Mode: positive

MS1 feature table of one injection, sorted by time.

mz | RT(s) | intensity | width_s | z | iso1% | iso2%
635.382 | 254 | 3.9e4 | 2 | - | - | -
622.812 | 254 | 3.9e4 | 2 | - | - | -
618.261 | 254 | 3.8e4 | 2 | - | - | -
612.527 | 254 | 3.8e4 | 2 | - | - | -
630.973 | 254 | 3.8e4 | 2 | - | - | -
619.526 | 254 | 3.6e4 | 2 | - | - | -
624.824 | 254 | 3.6e4 | 2 | - | - | -
620.379 | 254 | 3.5e4 | 2 | - | - | -
619.381 | 254 | 3.1e4 | 2 | - | - | -
725.791 | 254 | 3.1e4 | 2 | - | - | -
718.280 | 254 | 3.0e4 | 2 | - | - | -
632.529 | 254 | 2.9e4 | 2 | - | - | -
727.441 | 254 | 2.6e4 | 2 | - | - | -
718.452 | 254 | 2.5e4 | 3 | - | - | -
719.767 | 254 | 2.4e4 | 2 | 3 | 123 | -
628.661 | 254 | 2.3e4 | 2 | - | - | -
710.943 | 254 | 2.3e4 | 2 | 3 | 148 | -
723.126 | 254 | 1.8e4 | 2 | - | - | -
625.956 | 254 | 5.4e4 | 2 | 1 | 36 | -
625.532 | 254 | 4.6e4 | 2 | - | - | -
625.114 | 254 | 4.5e4 | 2 | - | - | -
631.540 | 254 | 4.4e4 | 2 | - | - | -
719.114 | 254 | 4.3e4 | 3 | - | - | -
630.823 | 254 | 4.0e4 | 2 | - | - | -
624.540 | 254 | 3.8e4 | 2 | - | - | -
625.814 | 254 | 3.8e4 | 3 | - | - | -
631.970 | 254 | 3.7e4 | 2 | - | - | -
631.118 | 254 | 3.7e4 | 2 | - | - | -
632.249 | 254 | 3.5e4 | 2 | - | - | -
632.104 | 254 | 3.5e4 | 2 | - | - | -
638.388 | 254 | 3.4e4 | 3 | - | - | -
626.244 | 254 | 3.4e4 | 2 | - | - | -
733.794 | 254 | 3.1e4 | 2 | 3 | 106 | -
624.966 | 254 | 3.1e4 | 2 | - | - | -
628.967 | 254 | 2.9e4 | 2 | - | - | -
626.659 | 254 | 2.7e4 | 3 | - | - | -
623.114 | 254 | 2.6e4 | 2 | - | - | -
632.956 | 254 | 2.6e4 | 2 | - | - | -
725.626 | 254 | 2.4e4 | 2 | - | - | -
634.822 | 254 | 2.4e4 | 2 | - | - | -
